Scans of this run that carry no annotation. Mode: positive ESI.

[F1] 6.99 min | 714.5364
173.152 (100)
214.155 (61)
115.109 (43)
185.132 (38)
175.135 (38)
117.087 (32)
243.177 (31)
81.026 (26)
231.196 (26)
233.177 (25)
159.138 (21)
387.275 (12)
207.147 (12)
289.235 (12)
429.278 (12)
273.188 (11)
487.332 (11)
368.270 (11)

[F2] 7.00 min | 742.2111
117.087 (100)
175.131 (96)
233.173 (69)
166.126 (59)
108.083 (53)
425.312 (50)
115.071 (47)
159.136 (40)
291.216 (38)
115.110 (34)
433.296 (33)
157.122 (26)
99.075 (25)
173.152 (24)
137.107 (20)
204.156 (20)
146.107 (16)
262.196 (16)

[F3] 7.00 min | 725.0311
663.453 (100)
664.457 (52)
607.387 (48)
551.328 (33)
496.267 (30)
159.137 (29)
725.028 (26)
117.087 (26)
439.206 (22)
185.135 (21)
685.435 (20)
269.245 (19)
495.270 (19)
91.050 (17)
608.410 (17)
552.332 (16)
411.356 (13)
323.222 (12)

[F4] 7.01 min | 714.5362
173.151 (100)
117.088 (74)
214.155 (67)
231.195 (39)
243.177 (31)
115.108 (27)
174.154 (26)
185.131 (23)
81.026 (23)
301.218 (21)
175.132 (20)
233.177 (18)
99.079 (17)
101.094 (13)
309.231 (13)
159.138 (11)
291.219 (11)
116.113 (11)

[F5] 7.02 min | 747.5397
747.538 (100)
175.133 (13)
233.176 (12)
195.803 (11)
159.135 (10)
99.077 (9)
195.147 (9)
302.209 (9)
173.152 (8)
115.108 (7)
117.089 (7)
737.495 (7)
101.092 (6)
243.164 (6)
224.168 (6)
253.847 (6)
744.590 (6)
186.122 (6)

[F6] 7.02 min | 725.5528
91.051 (100)
269.247 (79)
663.452 (75)
664.456 (37)
115.073 (34)
207.136 (30)
551.334 (30)
607.398 (30)
159.139 (28)
115.105 (27)
608.390 (22)
117.090 (22)
149.093 (19)
686.432 (19)
101.092 (18)
185.135 (18)
495.264 (16)
81.024 (16)

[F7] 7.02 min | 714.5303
173.152 (100)
214.154 (87)
231.191 (52)
185.132 (50)
117.090 (49)
115.109 (47)
233.173 (43)
272.197 (41)
243.174 (30)
81.026 (24)
301.212 (24)
255.156 (22)
429.279 (21)
369.263 (21)
101.092 (20)
166.088 (18)
272.699 (17)
487.323 (17)

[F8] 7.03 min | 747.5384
747.539 (100)
117.087 (11)
233.175 (6)
166.125 (5)
175.127 (5)
173.152 (4)
115.110 (4)
115.070 (4)
243.177 (4)
231.199 (4)
447.290 (4)
273.182 (3)
186.120 (3)
214.150 (3)
215.151 (3)
100.077 (3)
108.084 (3)
738.503 (3)

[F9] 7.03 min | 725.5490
663.459 (100)
91.049 (87)
269.250 (69)
664.453 (58)
551.329 (36)
115.109 (32)
115.074 (31)
665.458 (21)
117.086 (20)
383.141 (20)
685.449 (18)
301.213 (17)
607.403 (16)
608.403 (16)
496.274 (15)
87.039 (15)
173.150 (15)
289.251 (15)

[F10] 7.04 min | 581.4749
581.473 (100)
558.022 (11)
113.091 (7)
411.374 (6)
126.092 (5)
294.284 (5)
327.228 (5)
441.343 (5)
295.137 (5)
337.260 (5)
181.099 (4)
452.276 (4)
579.463 (4)
395.366 (4)
207.176 (4)
245.224 (4)
477.232 (4)
170.093 (4)

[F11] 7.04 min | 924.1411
924.144 (100)
117.090 (19)
159.137 (18)
921.669 (17)
175.128 (15)
217.183 (14)
922.166 (11)
265.192 (11)
207.150 (8)
921.135 (8)
621.424 (7)
110.071 (6)
767.062 (6)
331.239 (6)
922.012 (6)
360.737 (5)
214.151 (5)
892.663 (5)

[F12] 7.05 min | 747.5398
747.540 (100)
175.131 (9)
233.176 (8)
117.087 (8)
137.104 (8)
166.126 (8)
173.148 (7)
519.332 (5)
244.165 (5)
215.161 (5)
291.220 (4)
157.119 (4)
233.153 (4)
108.083 (4)
186.125 (4)
159.139 (4)
99.075 (3)
737.500 (3)

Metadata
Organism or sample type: Homo sapiens
MS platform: maXis
Clinical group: healthy
Material: skin
Dataset: DrugMetabolism
Tags: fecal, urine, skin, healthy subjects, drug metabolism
